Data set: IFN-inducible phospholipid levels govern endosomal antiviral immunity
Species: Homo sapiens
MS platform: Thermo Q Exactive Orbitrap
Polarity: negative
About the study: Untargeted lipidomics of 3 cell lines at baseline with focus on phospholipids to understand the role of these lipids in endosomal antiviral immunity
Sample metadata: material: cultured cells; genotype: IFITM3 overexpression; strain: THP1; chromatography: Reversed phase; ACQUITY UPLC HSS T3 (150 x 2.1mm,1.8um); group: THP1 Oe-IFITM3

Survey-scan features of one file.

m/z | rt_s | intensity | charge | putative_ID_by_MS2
653.142 | 58 | 3.1e5 | 1 |
300.050 | 58 | 2.6e5 | - |
393.012 | 58 | 2.4e5 | - |
289.034 | 58 | 2.3e5 | - |
338.067 | 58 | 2.0e5 | - |
481.978 | 58 | 1.7e5 | - |
326.990 | 58 | 1.4e5 | - |
709.124 | 58 | 1.2e5 | - |
476.076 | 58 | 1.2e5 | - |
349.055 | 58 | 9.1e4 | - |
306.077 | 60 | 9.1e7 | 1 |
194.946 | 60 | 5.1e7 | - |
176.936 | 60 | 3.7e7 | - |
191.020 | 60 | 1.9e7 | 1 |
346.057 | 60 | 1.5e7 | 1 |
174.040 | 60 | 8.9e6 | 1 |
323.030 | 60 | 8.1e6 | 1 |
195.051 | 60 | 6.6e6 | - |
272.090 | 60 | 3.6e6 | - |
444.034 | 60 | 3.3e6 | - |
196.895 | 60 | 3.3e6 | - |
404.055 | 60 | 3.0e6 | - |
158.925 | 60 | 3.0e6 | - |
245.044 | 60 | 2.8e6 | - |
362.052 | 60 | 2.2e6 | 1 |
441.051 | 60 | 1.9e6 | - |
343.073 | 60 | 1.8e6 | 1 |
178.884 | 60 | 1.8e6 | - |
322.046 | 60 | 1.5e6 | - |
421.007 | 60 | 1.3e6 | - | C9H15N2O13P2-
338.990 | 60 | 1.2e6 | 1 |
244.023 | 60 | 1.1e6 | - |
347.041 | 60 | 1.1e6 | - |
288.067 | 60 | 1.0e6 | 1 |
168.990 | 60 | 8.6e5 | - |
586.857 | 60 | 5.9e5 | - |
314.907 | 60 | 5.6e5 | - |
188.056 | 60 | 5.2e5 | - |
184.985 | 60 | 3.9e5 | - |
197.895 | 60 | 3.8e5 | - |
